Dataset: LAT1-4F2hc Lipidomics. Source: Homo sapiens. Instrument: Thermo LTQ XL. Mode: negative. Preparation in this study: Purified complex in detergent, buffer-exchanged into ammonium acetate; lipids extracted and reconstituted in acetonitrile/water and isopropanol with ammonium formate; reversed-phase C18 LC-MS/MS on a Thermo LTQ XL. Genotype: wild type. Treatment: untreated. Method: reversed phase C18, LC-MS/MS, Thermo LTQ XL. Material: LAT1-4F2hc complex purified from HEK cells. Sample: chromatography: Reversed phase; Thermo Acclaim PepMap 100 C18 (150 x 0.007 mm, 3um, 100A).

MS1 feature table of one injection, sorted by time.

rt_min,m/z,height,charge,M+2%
41.18,424.830,1.7e4,-,-
41.18,656.663,1.5e4,-,-
41.20,642.563,8.7e3,-,-
41.20,529.647,7.5e3,-,-
41.26,527.650,9.2e3,-,-
41.26,706.591,8.8e3,-,-
41.26,482.738,8.0e3,-,-
41.26,485.136,6.8e3,-,-
41.37,1269.541,9.9e3,-,-
41.47,568.836,1.2e4,-,-
41.47,1317.463,1.1e4,-,-
41.58,416.798,1.1e4,-,-
41.58,812.476,8.9e3,-,-
41.58,442.456,5.3e3,-,-
41.62,587.701,2.0e4,-,-
41.62,1278.574,1.1e4,-,-
41.62,587.495,9.7e3,-,-
41.62,1346.560,7.7e3,-,-
41.64,816.470,7.2e3,-,-
41.68,802.449,8.6e3,-,-
41.68,508.663,7.8e3,-,-
41.73,814.474,1.3e4,-,-
41.75,566.578,9.6e3,-,-
41.83,774.577,8.1e3,-,-
41.83,420.786,7.7e3,-,-
41.83,422.783,6.9e3,-,-
41.85,587.908,1.2e4,-,-
41.85,680.497,1.0e4,-,-
41.85,754.519,9.5e3,-,-
41.85,516.650,5.9e3,-,-
41.87,668.688,9.5e3,-,-
41.87,596.707,9.1e3,-,-
41.87,480.966,7.3e3,-,-
41.87,726.649,7.1e3,-,-
41.87,476.751,6.3e3,-,-
41.87,423.417,5.3e3,-,-
41.91,1269.541,8.6e3,-,-
41.93,790.422,1.4e4,-,-
41.93,638.602,9.8e3,-,-
41.93,674.506,9.1e3,-,-
41.93,802.447,7.9e3,-,-
41.93,716.618,7.7e3,-,-
41.95,578.865,9.0e3,-,-
41.95,471.689,8.8e3,-,-
41.95,540.697,7.9e3,-,-
41.97,628.791,1.1e4,-,-
41.97,1335.530,1.1e4,-,-
41.97,686.750,8.9e3,-,-
41.97,640.601,8.7e3,-,-
41.97,724.651,6.1e3,-,-
41.99,636.823,8.7e3,-,-
41.99,430.969,7.1e3,-,-
42.04,1317.468,1.1e4,-,-
42.20,527.650,8.5e3,-,-
42.26,764.548,7.2e3,-,-
42.28,834.481,1.5e4,-,-
42.28,1187.983,1.1e4,-,-
42.28,1315.468,9.7e3,-,-
42.28,576.651,9.4e3,-,-
42.28,628.574,8.4e3,-,-
42.38,632.534,1.5e4,-,-
42.38,806.443,9.4e3,-,-
42.44,1232.563,1.0e4,-,-
42.50,676.721,1.0e4,-,-
42.50,592.671,9.0e3,-,-
42.55,626.794,1.0e4,-,-
42.55,502.846,9.4e3,-,-
42.57,587.675,2.0e4,-,-
42.57,578.864,8.9e3,-,-
42.57,801.206,8.4e3,-,-
42.59,804.445,1.0e4,-,-
42.67,642.563,8.5e3,-,-
42.71,552.773,1.0e4,-,-
42.71,660.656,7.9e3,-,-
42.73,1166.585,1.2e4,-,-
42.73,529.647,9.3e3,-,-
42.75,646.634,1.0e4,-,-
42.75,587.465,8.5e3,-,-
42.77,1345.556,1.2e4,-,-
42.79,740.453,1.2e4,-,-
42.79,668.689,1.0e4,-,-
42.79,485.360,7.8e3,-,-
42.79,624.536,7.5e3,-,-
42.81,1232.569,1.2e4,-,-
42.81,482.739,8.9e3,-,-
42.81,413.731,8.9e3,-,-
42.81,754.519,8.7e3,-,-
42.81,420.787,6.2e3,-,-
42.83,411.734,9.0e3,-,-
42.83,516.812,6.1e3,-,-
42.85,814.473,9.8e3,-,-
42.85,502.845,9.5e3,-,-
42.87,790.422,9.1e3,-,-
42.89,508.665,6.9e3,-,-
42.95,802.447,9.2e3,-,-
43.00,471.689,6.8e3,-,-
43.12,598.654,1.1e4,-,-
43.12,812.478,9.1e3,-,-
43.14,508.619,1.0e4,-,-
43.18,469.692,8.1e3,-,-
